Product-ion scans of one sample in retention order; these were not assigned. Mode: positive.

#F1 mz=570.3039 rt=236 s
155.1070 40
175.0761 37
177.1071 34
184.0717 83
237.1026 38
257.0974 35
303.0940 29
305.1940 44
307.1966 33
314.1286 36
322.1195 32
341.1136 32
365.1296 36
373.1639 31
374.1450 30
387.1612 30
406.7133 30
442.1418 35
448.1426 29
464.1553 32
465.1592 31
495.1708 35
513.1265 31
516.5859 31
519.3400 29
532.8299 36
538.4128 35
547.6193 35
549.1947 37
565.8734 32
566.0391 35
567.2852 43
567.3167 32
567.6503 38
568.3371 31
570.2964 100

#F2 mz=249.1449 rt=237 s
133.1032 19
135.0529 19
152.1098 16
154.0058 13
159.1637 6
175.0786 14
177.0832 13
179.0060 18
191.0771 15
209.9380 17
222.0825 22
226.1266 25
232.1272 24
247.1351 32
249.1476 100

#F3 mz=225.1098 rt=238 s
95.0487 34
103.9509 41
110.8874 37
121.0620 31
123.0808 49
127.0740 34
135.0783 10
137.0937 36
141.0888 25
141.9625 30
156.9765 31
160.9918 30
163.1100 23
166.0848 30
169.0219 30
169.0555 34
181.0810 30
184.9881 36
194.0820 32
199.9937 38
205.1208 8
207.9842 31
209.1559 34
223.0950 18
223.1604 31
225.1073 100

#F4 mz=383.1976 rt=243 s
97.0325 23
98.9832 43
107.9602 33
108.0968 39
118.0654 63
123.0400 54
124.9538 50
125.0629 39
126.8925 39
131.0491 61
133.0963 51
167.0663 51
182.0788 46
183.0955 29
191.1431 51
193.0576 13
209.1070 49
249.1367 24
251.1356 54
267.1345 22
275.2466 48
279.1635 25
300.1280 53
303.1805 41
306.1090 75
320.0828 63
332.2101 67
335.0494 35
339.0506 37
340.0776 34
347.2466 37
351.2154 33
369.1949 33
381.1782 40
381.2099 100

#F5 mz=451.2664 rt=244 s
133.1375 26
145.1772 18
147.0417 20
164.1003 20
179.0298 31
191.0989 20
197.9918 25
203.1019 21
209.1138 23
241.1032 20
242.0808 23
243.1038 22
245.1407 21
251.1227 18
293.2131 20
297.1544 26
328.7687 18
335.1401 18
355.1500 20
373.0865 20
376.1877 21
383.1958 24
387.1450 22
389.2469 25
389.3843 21
393.1758 24
411.1401 28
431.1779 25
432.2573 24
433.2521 31
434.2542 20
435.0799 18
435.2897 23
449.1960 21
449.2558 68
451.2623 100

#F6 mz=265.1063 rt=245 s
102.9407 8
105.9101 11
115.0509 23
120.9766 16
122.8335 16
128.0609 27
144.0570 15
147.0393 11
151.0290 12
157.0263 17
160.0511 15
161.0524 16
172.9569 14
173.0552 46
177.0777 24
182.9740 5
190.0685 17
193.0518 14
199.0855 18
200.9518 21
201.0505 20
203.0690 19
205.0828 100
206.0854 10
206.9120 6
207.0981 20
209.1080 13
217.0919 16
223.1484 19
225.9909 19
227.0873 15
231.1363 18
241.0475 16
244.1103 12
245.1594 11
263.1317 20

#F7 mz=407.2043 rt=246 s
76.8899 14
123.0410 21
151.0706 16
197.1189 17
205.0780 16
216.0960 28
221.1134 22
233.1226 18
234.9892 18
237.1635 18
242.1086 19
245.1376 14
249.1081 13
251.1242 16
252.1298 12
253.0915 25
271.0882 16
291.1863 17
292.2969 17
300.2000 12
305.1517 17
307.1457 19
335.1801 19
339.0831 18
341.0615 14
345.1760 16
355.2099 18
362.1836 27
373.2478 16
387.2349 22
389.1800 17
390.2684 24
400.7259 18
405.1166 17
405.1877 57
407.2014 100

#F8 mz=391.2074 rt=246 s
94.0404 18
143.1054 20
175.0363 16
177.0486 17
181.1210 10
203.0876 17
206.9578 16
219.0642 13
228.1293 19
229.1043 18
235.0624 22
241.0970 19
243.1193 19
258.1288 17
259.1050 27
259.1338 14
261.1112 18
265.2475 17
281.0886 37
287.1981 17
299.1526 18
317.1620 16
339.1088 19
344.1155 18
356.0995 11
359.1370 14
360.1448 13
362.1116 15
372.1642 19
372.2026 13
373.1363 13
373.1911 13
374.1828 17
377.2151 14
389.1840 16
391.2070 100

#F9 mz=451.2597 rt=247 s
111.0739 15
119.0859 18
120.9852 23
145.0955 24
155.0868 18
161.8995 20
207.1323 27
220.9445 21
225.1088 19
247.0638 17
248.1255 16
251.1602 19
277.0982 22
301.0867 26
309.0929 18
311.2136 20
317.1546 28
336.2118 17
346.2044 18
359.2007 22
375.0839 15
411.1315 16
412.8565 22
413.2125 15
416.0333 17
420.2293 24
430.2438 21
431.2311 15
433.2256 16
433.2555 33
434.2714 22
445.7219 25
448.2214 17
449.2377 24
449.2758 23
451.2587 100

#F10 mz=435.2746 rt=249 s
167.0583 57
205.0808 76
206.1568 33
221.0867 43
223.0919 55
253.1104 43
265.0724 36
267.0365 48
277.1482 40
310.1579 45
326.1897 29
340.1174 55
344.0933 55
356.0882 27
358.0853 17
358.7485 25
358.9898 31
359.7331 38
365.1973 39
377.1764 37
385.2282 35
401.1682 42
409.4345 40
415.1369 33
415.2342 44
417.1548 51
417.2321 100
421.2177 32
433.2037 81
433.2573 45
433.7564 54

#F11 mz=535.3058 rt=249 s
112.0915 54
121.1014 57
167.0892 67
171.0930 40
173.0983 53
191.0741 44
195.0786 56
233.1104 51
249.1112 50
253.1389 42
275.1207 47
279.0933 46
283.0809 50
297.1112 52
304.8006 43
305.0891 40
308.1561 47
309.1142 42
309.1562 44
337.1288 46
370.0094 45
375.3811 44
381.1567 46
393.1085 55
441.1538 42
445.2476 44
445.8568 67
467.2211 45
493.1787 46
504.2149 61
514.1359 44
520.3328 44
526.9232 50
531.6350 67
533.2924 40
535.2981 100

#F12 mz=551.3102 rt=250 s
91.0536 44
137.0565 35
171.1167 42
182.0762 45
191.1404 35
221.0930 35
250.1210 34
267.1638 41
279.1103 34
313.1062 36
325.1700 47
337.1022 33
340.1326 39
351.8012 40
355.1316 39
374.0909 53
391.0558 36
418.9827 36
425.7401 34
450.1165 46
453.2934 36
475.3146 38
490.2445 36
492.2826 34
504.1487 49
520.2610 35
521.1466 40
523.1887 35
524.1133 39
528.9819 36
533.2018 36
541.6966 47
549.1478 57
549.2755 100
549.3093 71
549.6536 34

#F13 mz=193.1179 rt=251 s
133.0975 32
135.0499 38
135.0760 27
138.9433 28
149.9693 40
161.0575 20
168.0477 33
171.0801 42
173.1259 34
174.0818 32
181.0863 40
193.1191 100

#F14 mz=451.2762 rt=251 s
119.0535 46
119.0709 37
173.0905 42
183.1034 50
203.0395 50
208.8750 40
227.1294 49
239.1417 40
241.0971 36
247.0736 46
270.0898 33
290.3573 43
317.2224 31
324.1119 42
329.1406 40
333.1719 39
335.1512 45
345.1947 45
353.2098 31
363.1655 40
363.2679 63
365.2289 40
391.2090 41
398.4344 33
413.2091 33
414.1685 31
414.2212 32
415.2143 33
416.2450 37
418.2453 33
431.2185 39
431.2524 43
435.2171 33
437.2707 34
449.2463 100
449.7108 40

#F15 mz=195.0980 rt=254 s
88.1167 27
125.0517 15
130.8737 30
135.0483 26
135.1108 41
137.0588 25
137.1404 10
149.0932 27
154.9756 31
161.0601 51
183.1897 29
193.0907 26
193.1295 24
195.0975 100

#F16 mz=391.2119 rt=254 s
113.0335 35
126.0933 59
149.1030 65
150.9557 80
160.9894 58
169.9885 74
195.1089 77
212.0600 67
223.0981 48
225.0735 43
231.0791 74
235.1634 51
236.1962 59
251.1261 64
261.1051 100
262.0741 48
269.0931 42
279.1402 61
281.1023 49
294.0831 71
311.1896 62
315.2334 65
335.1805 39
345.1283 64
351.1071 41
357.1244 51
357.2087 38
357.2471 70
359.1374 45
371.1248 35
372.1762 51
373.1137 64
373.2482 43
375.1811 65
389.1569 70
389.1881 49

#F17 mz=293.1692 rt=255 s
105.0252 28
127.1168 27
139.0396 28
142.0456 29
143.0841 22
144.0763 20
162.0822 24
165.0656 26
183.1466 22
197.1331 17
207.0983 19
208.1336 21
209.1220 35
210.0879 25
210.1254 19
214.0676 30
217.1215 16
227.9101 17
245.0786 22
247.0081 17
249.1837 17
252.0795 32
253.1424 25
255.1796 21
257.2664 19
265.0890 19
273.2195 33
277.1750 25
277.2214 29
279.1469 19
286.8410 34
287.0905 24
291.1211 50
291.1652 21
291.2128 19
293.1735 100

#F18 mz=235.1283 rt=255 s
123.1162 44
146.0997 39
147.0129 63
149.0884 33
151.0707 51
153.1327 32
163.0542 53
177.1044 63
199.1587 34
217.1039 38
226.9976 32
232.0058 28
233.0801 70
235.1313 100

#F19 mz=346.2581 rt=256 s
123.0764 41
124.8826 57
127.1078 53
127.9732 68
142.0812 29
164.0749 48
168.0659 47
171.1140 48
173.0959 54
183.0092 38
185.1101 50
191.0991 58
231.7876 43
235.1298 34
240.1617 32
251.1261 33
263.0997 45
275.1508 46
281.2024 48
282.0842 36
291.1177 43
291.1971 55
293.2236 36
296.3196 29
299.9314 33
300.2107 38
305.1416 35
309.1635 39
311.2260 100
312.0927 53
312.2305 40
327.2235 49
331.2385 47
344.1750 34
344.2008 42
346.2626 35

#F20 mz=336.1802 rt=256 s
94.9789 53
120.9176 91
123.0831 80
125.0962 53
131.0446 64
151.0683 67
164.1106 42
172.0552 44
193.1488 59
203.1361 56
209.1111 69
209.1341 75
219.0733 47
223.1338 52
231.0912 59
233.9075 59
239.1049 53
256.1152 94
292.1578 48
295.1934 44
298.1829 56
301.1875 48
311.1721 48
311.8009 75
319.1184 58
319.1754 72
319.2180 55
322.7029 77
323.0916 53
331.2059 59
334.1755 55
334.2155 70
336.1775 100

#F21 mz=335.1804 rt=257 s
108.0388 12
109.1069 10
127.0607 15
129.0902 14
138.0486 11
142.9414 10
166.0824 11
168.0866 10
171.9744 8
185.1264 4
197.1332 9
211.0729 8
217.1597 8
218.0464 13
219.0822 12
243.0514 11
249.0770 12
250.1493 14
269.0182 11
269.7826 9
270.0605 7
271.8789 13
273.0420 11
274.2536 11
275.1509 13
291.1619 10
319.2359 10
325.1342 10
329.9358 5
332.3408 3
333.1652 17
333.2339 9
335.1819 100

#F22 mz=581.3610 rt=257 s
123.0389 30
133.0964 33
145.1007 44
163.0771 35
165.0733 35
177.1150 35
217.1949 30
260.1092 43
272.0988 37
278.0905 38
285.0741 38
285.1379 45
308.1845 37
323.1311 33
329.1048 32
338.1050 34
351.2191 34
365.1180 35
365.1318 34
370.0636 35
385.2406 36
391.2093 41
395.2509 31
407.2352 31
409.8219 35
460.0691 38
466.1169 32
521.6967 30
530.1866 33
547.2932 44
549.6097 40
553.1992 31
566.5410 34
578.3716 38
579.2800 38
579.3417 100

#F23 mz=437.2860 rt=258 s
115.0911 14
125.0895 14
127.1122 13
154.0972 11
155.0623 10
168.1046 13
178.0538 14
191.1458 15
196.9402 14
198.0591 10
210.0763 14
223.0950 10
229.1105 22
232.0027 12
257.0524 15
269.1486 11
279.1567 10
289.1411 10
291.3146 15
297.1664 10
297.1938 13
300.9940 12
316.8716 10
327.2693 14
339.2447 12
345.1319 12
357.1485 11
363.1770 11
377.1922 10
385.6779 11
397.0809 10
404.1080 13
417.2609 14
419.2881 11
435.2400 51
437.2813 100

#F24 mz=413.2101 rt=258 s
104.1052 69
111.0782 80
133.0205 65
135.0853 84
137.0518 95
149.0956 58
156.1373 73
161.0979 75
185.1290 87
203.1417 67
214.0558 75
223.1248 80
234.1084 69
235.0687 85
240.1059 80
243.1195 84
246.0517 73
247.1268 87
254.0393 82
276.8801 75
277.2213 100
280.1786 84
294.1683 55
312.1418 73
337.1071 69
339.1457 69
340.8302 69
371.8882 55
373.0559 71
378.2405 55
379.1818 95
395.2386 71
411.2049 73
411.2195 53
411.2376 53
411.2804 84

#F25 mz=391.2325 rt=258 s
139.1076 32
145.1533 39
148.8454 30
151.9257 30
158.0832 37
159.0883 34
169.0970 39
194.0710 31
203.1218 29
203.1757 31
217.1434 35
221.1106 42
232.1270 33
239.1141 34
240.0383 40
243.9301 51
245.1355 100
249.0863 33
252.1363 29
262.1255 38
279.1135 39
291.8924 32
299.2596 41
311.1650 29
338.2117 36
343.0569 30
355.2184 36
359.1184 29
370.1017 38
373.1454 31
373.2233 83
375.1733 29
375.2169 29
375.2278 33
389.1891 58
389.2546 40

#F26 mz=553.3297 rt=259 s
89.9817 25
123.0455 35
125.0940 30
149.0956 29
153.0907 26
193.0741 32
212.0947 29
212.1353 32
235.1664 33
249.1428 45
266.1431 29
271.1065 45
283.0946 44
305.1693 27
336.2891 30
359.1486 32
370.1591 32
397.2277 32
410.2086 28
443.1045 32
461.6711 30
490.0195 34
507.2188 26
507.3846 34
517.1555 40
518.2651 45
519.4348 42
525.0795 26
533.2751 30
534.3282 26
540.1039 26
547.6001 32
550.3022 44
550.4449 26
551.3145 76
553.3257 100

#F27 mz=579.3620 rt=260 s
96.8697 36
97.0696 42
125.0583 34
137.0540 37
155.1043 42
173.0774 38
179.0692 35
195.0731 34
207.0723 43
207.1006 42
215.1141 36
221.1667 36
223.0919 47
251.7760 42
305.2422 34
307.1472 39
321.1908 35
323.1414 34
349.1907 100
354.1154 34
354.1829 38
365.1371 39
374.1021 46
385.2010 42
403.1361 37
420.7155 34
428.2402 39
436.1212 34
479.2710 43
505.3420 38
519.2938 41
552.0848 62
559.6729 43
562.1807 41
563.2477 43
577.3167 38

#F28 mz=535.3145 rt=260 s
115.0740 69
145.0621 51
146.0683 59
161.0574 69
177.0539 50
182.1028 59
195.0731 65
195.8244 70
200.0190 55
235.0899 47
239.1355 49
261.7775 51
277.8976 54
291.1581 47
304.1339 65
309.1667 62
309.2018 68
312.0994 66
323.1486 69
329.0791 61
333.1536 50
336.1575 54
363.2184 73
413.2211 47
415.2506 61
428.6811 80
432.6753 72
446.3193 57
483.1306 55
495.3028 57
496.4552 57
501.2964 73
502.3174 61
519.3165 50
524.2494 62
533.2938 100

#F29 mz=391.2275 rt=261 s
81.0433 14
96.1208 18
123.0807 12
139.0793 17
148.9618 15
155.1067 12
157.0762 15
167.0352 18
171.1008 14
199.1276 15
203.1303 28
204.1299 13
213.1155 18
216.1106 13
217.1037 11
217.1432 30
245.1402 12
262.1202 16
267.0984 11
277.1349 12
277.2078 17
333.2116 12
338.1931 11
346.1492 15
353.0936 18
355.2052 35
356.2347 11
357.2008 16
371.2126 13
373.2195 100
374.2182 25
374.2503 15
375.2277 14
379.7514 18
389.1426 20
389.2382 14

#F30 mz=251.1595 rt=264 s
173.9320 8
176.1572 7
189.0408 6
189.1640 6
195.0925 5
199.0040 10
211.1419 9
211.8019 6
231.1574 11
233.1499 7
233.1711 7
234.1660 7
235.1722 7
249.1017 7
249.1426 10
251.1582 100

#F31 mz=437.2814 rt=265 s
93.0681 12
132.0534 19
182.0732 17
189.1667 18
191.0740 17
198.1541 14
211.1188 19
212.0945 18
219.1378 12
223.0918 17
227.0662 16
233.1042 11
240.1213 17
246.8951 13
251.1703 17
252.0254 12
281.1686 14
318.2119 18
321.1443 12
325.2126 12
331.1221 11
332.1007 13
337.2018 12
346.1046 16
353.3292 16
375.2538 11
381.0478 15
391.0984 18
395.1671 14
403.2478 14
415.2625 13
425.4191 18
431.2231 14
435.1295 14
435.2609 62
437.2809 100

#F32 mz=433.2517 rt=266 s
107.0438 34
144.1740 35
163.0412 42
169.0036 37
180.0351 49
208.0615 33
211.0783 38
224.9268 39
225.0463 41
229.1464 32
236.0918 28
247.2330 42
273.1401 35
275.0645 40
282.0738 31
283.2785 38
287.1271 28
304.7971 44
305.1410 41
307.1017 43
330.3439 29
346.1713 40
363.0741 34
365.2391 32
365.6843 37
375.2075 73
383.2540 45
391.1928 38
413.2539 38
416.2365 38
417.2541 37
431.1776 35
431.2247 53
431.2603 28
431.2975 47
433.2580 100

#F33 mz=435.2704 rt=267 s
111.0174 23
111.0782 19
116.1204 22
159.9279 15
160.9843 16
165.0936 19
189.0710 21
208.0990 17
222.0794 15
251.1606 17
259.1276 16
261.1146 17
269.2497 18
285.1914 20
315.1555 21
319.1742 15
324.0079 16
328.1844 22
353.1537 20
355.2213 17
365.1481 17
365.8711 19
376.1453 21
379.2049 16
388.0816 16
401.2721 17
402.2735 16
402.4931 17
413.9053 17
418.7624 17
419.2758 15
421.1853 18
421.2547 18
433.2270 33
433.2517 42
435.2690 100

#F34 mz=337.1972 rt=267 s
109.1047 11
123.0366 13
202.1019 15
221.0898 18
231.9996 21
233.1713 13
237.1054 16
243.0977 6
263.1544 17
279.1234 14
279.1932 16
292.0045 6
294.2126 4
300.1864 17
305.8894 16
308.7016 16
318.8623 3
319.2000 13
323.3992 6
333.7425 10
335.1478 26
335.1828 46
335.2132 25
337.1959 100

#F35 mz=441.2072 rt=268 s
121.0621 4
135.9356 9
147.1190 5
195.0983 4
200.0782 7
228.0693 7
229.0081 4
229.0954 8
239.0648 6
249.1145 7
261.0214 6
261.1124 5
267.1339 6
281.1155 5
281.1923 5
285.0974 5
308.1074 5
315.0884 7
325.2057 5
357.0807 5
377.1226 4
389.1057 6
390.2333 5
392.1031 7
392.3278 6
399.2970 5
421.2492 7
422.2153 4
423.2711 6
427.8245 5
434.0179 8
438.2732 5
439.2017 6
439.2550 5
439.3091 11
441.2082 100

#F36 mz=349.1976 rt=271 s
123.0875 9
125.0584 10
156.0950 12
163.0763 13
183.1115 13
188.1554 10
215.1434 8
217.1215 11
223.1635 11
225.9941 7
227.1085 15
243.0854 6
243.2033 9
251.1229 8
253.1392 6
261.1051 6
262.1268 13
280.8453 6
283.0478 5
285.0605 8
287.0736 9
287.1882 10
295.1763 6
302.2211 8
307.2521 7
309.7412 9
327.0821 8
333.1684 5
333.2301 9
344.7512 11
347.1807 11
347.2146 6
349.1980 100

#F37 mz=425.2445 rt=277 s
95.0837 70
149.0981 78
153.0909 93
173.1274 83
185.1183 54
193.1074 44
197.0493 52
208.0849 33
209.0507 63
225.1094 68
231.1367 72
239.1081 57
267.1964 91
270.0900 85
286.9995 59
295.1799 65
307.2070 67
329.2059 80
334.1684 100
353.2550 20
364.2097 52
367.1251 91
382.0944 68
385.1859 63
387.2572 54
391.2014 63
391.2802 70
392.1823 54
406.1234 89
409.2580 74
409.3023 63
411.1688 61
422.2484 19
423.2222 61
423.2307 41
423.2768 81

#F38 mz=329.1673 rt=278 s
95.0837 52
141.0653 70
143.1080 98
149.9890 52
165.1296 91
173.1116 65
182.0708 74
183.8423 83
194.9706 76
199.1054 63
218.8554 83
220.0850 68
247.1740 68
251.1703 68
252.9937 50
265.1668 59
273.1801 76
277.0658 68
277.2182 74
285.2556 81
293.1726 74
295.2175 61
298.1212 100
300.0867 30
309.1217 59
310.1969 85
311.1687 81

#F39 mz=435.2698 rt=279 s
159.0457 10
165.0759 11
173.0986 8
179.0167 15
181.0490 11
181.1240 9
196.1618 12
198.1797 9
221.0397 13
222.1212 14
224.0863 12
224.2710 9
234.0842 9
237.1148 9
247.1364 11
253.1108 10
257.1643 12
263.1289 11
291.1993 10
293.1862 10
295.1935 8
299.2184 12
305.1243 11
323.1633 11
331.1843 9
347.2170 11
348.2043 10
354.1346 12
395.1006 9
403.1446 11
417.2626 22
419.2680 9
433.1728 14
433.2260 27
433.2585 30
435.2734 100

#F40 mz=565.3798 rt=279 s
99.8504 23
109.0612 25
125.0584 26
129.8602 24
157.1014 22
166.8991 33
170.0742 34
189.0849 27
190.9918 22
193.1157 26
243.1786 29
246.1268 22
247.0770 27
258.9933 22
259.0894 34
307.1895 22
311.1722 25
318.1983 24
337.1057 23
343.2231 23
359.0885 30
367.2014 24
389.2356 22
401.6553 37
411.1486 29
415.2430 22
425.2557 25
431.1495 31
463.2722 38
464.2581 27
536.7789 25
551.3142 22
562.3065 22
563.2832 31
563.3602 28
565.3721 100

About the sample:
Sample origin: Homo sapiens
MS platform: maXis
Preparation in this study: Moist swabs (50% ethanol), extracted in ethanol-water (1:1); reverse-phase C18 LC, ESI positive, Bruker maXis Impact MS/MS.
Clinical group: healthy
Material: skin swab
Extract: ethanol-water (1:1)
Method: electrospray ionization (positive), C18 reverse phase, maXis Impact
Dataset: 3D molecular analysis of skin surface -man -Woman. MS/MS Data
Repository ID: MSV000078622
